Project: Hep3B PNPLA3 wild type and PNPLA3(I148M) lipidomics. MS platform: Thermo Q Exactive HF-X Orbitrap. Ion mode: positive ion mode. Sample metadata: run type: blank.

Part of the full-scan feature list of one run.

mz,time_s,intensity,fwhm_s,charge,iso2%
364.3418,932,2.4e5,47,-,-
384.2955,932,1.8e5,45,-,-
322.2950,932,1.7e5,46,-,-
226.1800,932,1.7e5,45,-,-
578.5702,932,2.6e5,19,-,-
720.6518,932,1.9e5,46,-,-
640.5856,932,1.9e5,33,-,-
1579.1664,932,1.7e5,13,1,-
228.0735,932,1.6e5,35,-,-
247.1045,932,1.6e5,42,-,-
1266.2598,933,7.7e5,17,1,103
726.6896,933,5.1e5,46,-,-
244.1906,933,2.3e5,26,-,-
420.3182,933,1.7e5,46,-,-
759.7157,933,1.6e5,45,-,-
747.6644,934,6.9e5,44,-,-
1206.3055,934,4.6e5,5,1,-
760.6927,934,4.2e5,46,-,-
820.5984,934,3.2e5,17,-,-
580.5852,934,2.8e5,7,-,-
674.6192,934,2.7e5,48,-,-
736.5425,934,2.4e5,26,-,-
986.8854,935,5.0e5,53,-,-
685.4355,935,4.2e5,50,-,-
300.2015,935,2.9e5,50,-,-
663.6397,936,5.2e5,29,-,-
1412.4136,936,5.0e5,7,-,-
1410.4121,936,5.0e5,6,-,-
1392.3112,936,4.6e5,6,-,-
1029.9241,936,4.3e5,46,-,-
1205.3127,936,3.3e5,6,-,-
1519.1967,937,6.3e5,3,-,-
1521.1963,937,5.7e5,5,-,-
776.5711,938,5.6e5,17,-,-
774.7079,938,4.0e5,14,-,-
557.4451,939,5.7e5,8,-,-
760.5781,939,5.1e5,34,-,-
226.5668,940,7.9e5,7,-,-
226.8106,940,7.4e5,8,-,-
908.1221,940,7.1e5,5,-,-
921.2731,940,7.0e5,7,1,-
302.7907,940,6.6e5,8,-,-
415.1269,940,6.2e5,7,-,-
227.0600,940,6.0e5,9,-,-
577.5672,940,6.0e5,17,-,-
701.5824,940,5.9e5,6,-,-
226.4401,940,5.9e5,6,-,-
629.5020,940,5.0e5,14,-,-
585.4764,940,4.6e5,48,-,-
915.2513,940,7.8e5,7,-,-
226.8170,940,7.5e5,7,-,-
972.2890,940,6.9e5,4,-,-
920.2756,940,6.8e5,9,-,-
208.0391,940,6.2e5,8,-,-
645.4976,940,4.1e5,39,-,-
688.6353,940,4.0e5,47,-,-
637.6236,941,6.2e5,38,-,-
204.0978,941,5.5e5,133,-,-
535.5019,941,3.2e5,7,-,-
986.8852,942,5.3e5,39,-,-
742.6811,943,5.2e5,13,-,-
685.4354,943,5.2e5,9,-,-
743.6802,943,4.9e5,22,-,-
759.2221,943,3.6e5,32,-,-
752.4049,944,5.7e5,6,1,-
835.2390,944,3.5e5,27,-,-
679.5745,944,3.0e5,38,-,-
705.6358,944,2.2e5,38,-,-
1581.1647,944,2.1e5,16,-,-
262.2375,944,2.0e5,36,-,-
701.4088,945,2.1e5,6,-,-
737.5093,945,2.0e5,37,-,-
693.6908,945,1.9e5,28,-,-
281.2474,945,1.7e5,27,-,-
784.7287,945,1.5e5,25,-,-
493.4742,945,1.5e5,8,-,-
751.4097,946,5.6e5,6,-,-
1269.2584,946,5.3e5,6,-,-
1266.2604,946,5.3e5,10,-,-
344.2277,946,3.1e5,37,-,-
212.1433,946,1.7e5,12,-,-
506.0379,946,1.7e5,34,-,-
860.2517,946,1.5e5,27,-,-
680.6382,946,1.5e5,11,-,-
747.6645,947,5.8e5,39,-,-
761.6981,947,3.2e5,22,-,-
1231.3241,947,3.1e5,6,1,-
409.1984,947,1.5e5,22,-,-
1328.2254,948,4.7e5,9,1,45
1326.2270,948,3.5e5,6,1,-
581.5722,948,2.8e5,29,-,-
1580.1650,948,2.3e5,12,-,-
283.2825,949,1.5e5,17,-,-
1189.3743,950,4.0e5,7,1,60
1188.3736,950,2.9e5,7,-,-
1058.2745,950,2.2e5,4,-,-
1056.2775,950,2.0e5,5,1,-
708.5115,950,1.9e5,30,-,-
232.1543,950,1.6e5,35,-,-
1518.1990,951,7.5e5,11,1,-
728.7050,951,2.8e5,10,-,-
230.1750,951,1.7e5,37,-,-
374.3016,951,1.4e5,8,-,-
1396.1986,952,1.9e5,5,1,92
609.6037,953,5.3e5,42,-,-
641.5963,953,2.3e5,37,-,-
800.7233,953,2.1e5,32,-,-
213.1482,953,1.5e5,21,-,-
328.2844,953,1.5e5,23,-,-
956.8754,954,2.5e5,11,1,-
758.6772,954,2.4e5,37,-,-
226.0120,954,1.7e5,29,-,-
732.6617,954,1.6e5,23,-,-
709.5140,954,1.5e5,7,-,-
919.8795,955,2.6e5,15,1,-
413.2660,955,2.2e5,36,-,-
604.3844,955,2.1e5,27,-,-
201.1096,955,1.9e5,38,-,-
223.1691,955,1.6e5,11,-,-
878.6407,955,1.4e5,34,-,-
209.1535,956,1.5e5,27,-,-
400.3208,957,2.2e5,37,-,-
1030.9294,957,1.5e5,24,-,-
651.5847,957,1.5e5,16,-,-
1041.9280,957,1.4e5,14,-,-
1267.2606,958,6.7e5,15,1,-
228.1957,958,2.5e5,37,-,-
214.2122,958,1.9e5,16,-,-
1271.2590,959,1.8e5,16,1,-
343.1724,960,3.3e5,39,-,-
1204.3124,960,1.7e5,9,-,-
759.6735,961,5.7e5,44,-,-
273.1847,961,2.1e5,39,-,-
620.5993,962,1.5e5,15,-,-
775.7111,962,1.5e5,24,-,-
835.6180,963,1.7e5,21,-,-
739.7030,963,1.5e5,20,-,-
682.4869,964,1.4e5,18,-,-
261.1096,964,1.6e5,25,-,-
847.2931,966,2.4e5,5,1,-
846.2924,966,2.3e5,7,-,-
1670.2148,967,2.8e5,25,-,-
610.1838,967,1.7e5,33,-,-
1489.2472,967,1.7e5,6,-,-
1668.2168,967,1.5e5,12,-,-
709.6125,968,2.3e5,37,-,-
288.9217,969,4.3e5,40,-,-
283.1750,969,2.4e5,37,-,-
616.4899,969,1.9e5,7,-,-
213.0045,969,1.7e5,36,-,-
966.8670,969,1.7e5,11,-,-
1002.9081,969,1.5e5,25,-,-
1416.2779,970,2.7e5,9,-,-
791.5916,970,2.7e5,15,-,-
859.2508,970,2.1e5,36,-,-
1458.4118,970,2.0e5,6,-,-
415.2112,970,1.9e5,27,-,-
1673.2149,970,1.8e5,18,-,-
728.6731,970,1.6e5,26,-,-
1419.2735,971,3.4e5,7,1,-
680.6384,971,2.2e5,10,-,-
761.5818,971,2.1e5,37,-,-
294.9388,971,2.0e5,34,-,-
520.3326,971,1.9e5,36,-,-
697.6469,971,1.7e5,30,-,-
327.2012,971,1.7e5,38,-,-
1459.5625,971,1.6e5,4,1,-
361.0938,971,1.5e5,5,-,-
682.5989,971,1.5e5,20,-,-
1485.4322,972,6.4e5,7,1,79
677.6918,972,6.3e5,6,1,-
667.6594,972,5.0e5,14,-,-
1464.3322,972,3.7e5,6,1,101
1444.6119,972,3.5e5,5,-,-
1483.4286,972,3.2e5,5,1,-
804.6040,972,3.1e5,36,-,-
318.3000,972,2.9e5,35,-,-
531.5252,972,2.0e5,35,-,-
1613.2459,972,1.8e5,21,-,-
424.8965,972,1.6e5,34,-,-
617.6329,972,1.6e5,26,-,-
1206.2939,973,4.1e5,12,1,-
651.6504,973,3.8e5,7,-,-
692.7025,973,3.6e5,6,-,-
327.3367,973,3.5e5,6,-,-
1256.0457,973,3.3e5,5,-,-
1398.2653,973,3.2e5,12,-,-
685.6590,973,2.1e5,5,-,-
1428.4881,973,2.0e5,5,-,-
699.6372,973,1.7e5,35,-,-
722.7495,974,7.4e5,6,1,-
1186.1877,974,7.4e5,5,1,34
1399.2666,974,4.6e5,8,1,-
589.3919,974,3.5e5,5,-,-
597.8471,974,3.4e5,6,-,-
624.6391,974,3.4e5,8,-,-
244.0855,974,2.4e5,16,-,-
1159.1801,974,2.3e5,5,-,-
640.5857,974,2.3e5,36,-,-
599.6062,974,2.2e5,6,-,-
269.2473,974,2.1e5,36,-,-
1250.2387,974,2.1e5,7,-,-
328.2842,974,2.0e5,9,-,-
607.3907,974,1.8e5,30,-,-
606.6016,974,1.7e5,7,-,-
251.1851,974,1.6e5,31,-,-
362.9258,974,1.6e5,8,-,-
1161.1796,974,3.2e5,5,-,-
213.1097,974,2.5e5,24,-,-
684.2024,974,2.4e5,19,-,-
202.1436,974,2.1e5,38,-,-
420.3181,974,1.8e5,36,-,-
261.9608,974,1.7e5,10,-,-
249.1543,974,1.5e5,6,-,-
1730.1871,974,1.5e5,5,-,-
1298.3576,975,3.4e5,5,1,-
452.3215,975,2.3e5,37,-,-
209.1534,975,2.0e5,6,-,-
227.2004,975,1.9e5,36,-,-
261.1094,975,1.6e5,6,-,-
1336.2326,976,3.4e5,6,1,94
1486.2471,976,2.9e5,5,1,101
1296.3591,976,2.6e5,5,1,-
512.3007,976,2.5e5,38,-,-
546.2848,976,2.5e5,36,-,-
651.5309,976,2.4e5,37,-,-
322.2950,976,2.2e5,36,-,-
1042.9418,976,2.1e5,37,-,-
206.1022,976,1.7e5,35,-,-
395.3554,976,1.5e5,28,-,-
708.4940,977,2.4e5,37,-,-
385.3293,977,1.9e5,21,-,-
420.3318,978,2.9e5,39,-,-
279.2317,978,2.2e5,37,-,-
675.6223,978,1.7e5,5,-,-
215.1253,979,5.2e5,103,-,-
352.2454,979,4.5e5,9,-,-
273.1671,979,2.9e5,37,-,-
228.2321,979,1.9e5,37,-,-
212.1491,980,2.8e5,39,-,-
265.1320,980,2.7e5,37,-,-
477.4640,980,2.5e5,22,-,-
281.2949,980,1.8e5,4,-,-
725.6082,981,7.2e5,24,-,-
726.6900,981,5.4e5,40,-,-
589.6032,981,4.1e5,42,-,-
663.6395,982,4.9e5,40,-,-
709.6891,982,3.3e5,42,-,-
995.2946,983,6.2e5,7,-,-
245.5644,983,5.3e5,7,-,-
245.3149,983,7.4e5,6,-,-
717.6127,983,6.8e5,6,-,-
302.7925,983,6.5e5,8,-,-
245.3221,983,6.5e5,7,-,-
245.5713,983,5.9e5,6,-,-
483.4081,983,5.7e5,50,-,-
300.2014,983,4.5e5,11,-,-
834.6147,983,4.3e5,9,-,-
439.3811,983,3.5e5,12,-,-
245.0646,984,8.0e5,6,-,-
399.2503,984,7.6e5,97,-,-
408.3680,984,7.0e5,40,-,-
245.8145,984,6.3e5,4,-,-
245.8207,984,6.0e5,5,-,-
979.7053,984,6.0e5,5,1,-
747.5651,984,4.5e5,15,-,-
743.6401,984,4.3e5,15,-,-
733.5485,984,3.8e5,17,-,-
534.5438,984,3.6e5,40,-,-
674.6187,985,5.0e5,9,-,-
313.1431,985,4.0e5,45,-,-
758.2212,986,6.1e5,29,-,-
681.4835,987,5.8e5,161,1,-
275.2773,987,4.9e5,105,-,-
986.8845,988,5.1e5,19,-,-
919.8800,988,4.5e5,8,1,-
730.6838,988,4.3e5,8,-,-
309.3263,988,2.3e5,7,-,-
814.7751,988,2.0e5,29,-,-
956.8754,989,6.8e5,8,1,-
676.5359,989,6.7e5,8,1,-
1248.2492,989,5.6e5,7,1,-
961.8293,989,4.0e5,6,1,-
443.1827,989,2.8e5,29,-,-
610.6248,989,1.7e5,28,-,-
1487.2469,989,1.6e5,13,-,-
371.3153,989,1.6e5,12,-,-
679.5727,990,2.4e5,29,-,-
1206.2932,990,1.8e5,6,-,-
1518.1982,991,3.1e5,7,-,-
645.4973,991,3.0e5,32,-,-
1207.2952,991,2.5e5,5,1,-
743.6784,991,2.5e5,28,-,-
656.5821,991,2.3e5,9,-,-
226.1588,991,1.9e5,29,-,-
230.2478,991,1.7e5,28,-,-
859.2513,991,1.5e5,28,1,-
748.6814,991,1.5e5,7,-,-
835.6184,991,1.5e5,7,-,-
726.6900,992,5.0e5,29,-,-
609.6036,992,3.4e5,30,-,-
759.2220,992,2.9e5,29,-,-
745.6972,992,2.2e5,28,-,-
775.7110,992,1.8e5,28,-,-
675.6231,992,1.7e5,25,-,-
708.5114,992,1.6e5,7,-,-
1340.2972,992,1.5e5,5,-,-
831.7738,992,1.5e5,10,-,-
739.7029,992,1.4e5,11,-,-
578.5703,993,1.6e5,17,-,-
619.5271,994,4.5e5,9,1,-
285.1308,994,2.3e5,29,-,-
579.5350,994,1.5e5,5,-,-
1609.2497,995,5.1e5,38,-,-
403.2325,995,3.1e5,30,-,-
393.2973,995,2.1e5,30,-,-
1614.2463,995,1.8e5,27,-,-
1281.3315,995,1.5e5,5,1,-
1278.3326,995,1.9e5,5,-,-
965.8631,997,5.2e5,16,1,-
585.4763,997,4.0e5,32,-,-
256.2633,997,3.6e5,30,-,-
261.1095,997,1.8e5,28,-,-
1148.3255,997,1.8e5,4,-,-
1358.3102,997,1.8e5,10,1,-
820.5988,998,2.2e5,28,-,-
689.6378,998,2.0e5,28,-,-
269.2474,998,1.8e5,27,-,-
262.2375,998,1.8e5,28,-,-
1206.2933,998,1.8e5,5,1,-
415.2113,998,1.7e5,28,-,-
202.1437,999,1.6e5,26,-,-
835.6180,999,1.6e5,16,-,-
1519.6469,1000,2.5e5,5,-,-
1557.4437,1000,2.4e5,5,1,-
1517.6467,1000,2.4e5,4,-,-
1503.3957,1000,1.9e5,5,-,-
244.0856,1000,1.7e5,19,-,-
1668.2151,1000,1.5e5,28,-,-
395.3557,1000,1.4e5,20,-,-
1538.3497,1001,3.3e5,7,1,103
400.3209,1001,2.4e5,28,-,-
1537.3468,1001,2.1e5,5,-,-
517.5093,1001,1.7e5,28,-,-
226.0119,1002,2.0e5,27,-,-
680.6384,1002,1.9e5,17,-,-
251.1851,1002,1.9e5,27,-,-
305.2683,1002,1.8e5,14,-,-
223.1692,1002,1.6e5,16,-,-
1252.2471,1003,7.5e5,6,1,27
647.6266,1003,2.3e5,19,-,-
617.6329,1003,2.3e5,29,-,-
704.6604,1003,1.8e5,6,-,-
547.5555,1003,1.7e5,11,-,-
535.5021,1004,2.1e5,30,-,-
682.5976,1004,2.0e5,15,-,-
716.6656,1004,1.8e5,28,-,-
718.6168,1004,1.8e5,27,-,-
469.3928,1004,1.7e5,28,-,-
400.2538,1004,1.6e5,19,-,-
313.2736,1005,1.9e5,26,-,-
298.2739,1005,1.8e5,27,-,-
246.1700,1005,1.5e5,11,-,-
213.0045,1005,1.4e5,23,-,-
693.6873,1005,1.4e5,17,-,-
318.3000,1005,2.2e5,28,-,-
1373.3774,1005,1.9e5,5,-,-
384.2954,1005,1.9e5,27,-,-
269.2107,1005,1.6e5,28,-,-
1371.3804,1007,3.4e5,5,-,-
285.2421,1007,2.9e5,30,-,-
731.6645,1007,2.6e5,13,-,-
212.1491,1007,2.0e5,29,-,-
311.2573,1007,1.9e5,26,-,-
335.1252,1007,1.9e5,16,-,-
228.2321,1007,1.5e5,27,-,-
549.5189,1007,1.5e5,14,-,-
267.1951,1007,1.4e5,27,-,-
727.6696,1007,2.6e5,25,-,-
230.1750,1007,1.8e5,29,-,-
520.3327,1007,1.8e5,28,-,-
1189.2835,1007,1.6e5,4,-,-
477.4637,1007,1.4e5,13,-,-
730.6831,1008,3.6e5,5,-,-
920.3107,1008,2.6e5,4,1,-
878.6401,1008,1.8e5,12,-,-
1025.9323,1008,1.6e5,5,-,-
528.4374,1008,1.6e5,8,-,-
424.8964,1008,1.5e5,27,-,-
283.2261,1008,1.4e5,25,-,-
352.2455,1009,4.4e5,30,1,-
1026.9500,1009,4.0e5,7,-,-
350.2663,1009,2.6e5,29,-,-
1040.9704,1009,1.7e5,6,-,-
697.6466,1009,1.5e5,8,-,-
991.9476,1010,2.6e5,9,1,-
328.2844,1010,2.1e5,28,-,-
213.1096,1011,2.6e5,17,-,-
739.7033,1011,1.6e5,13,-,-
759.7155,1011,1.4e5,27,-,-
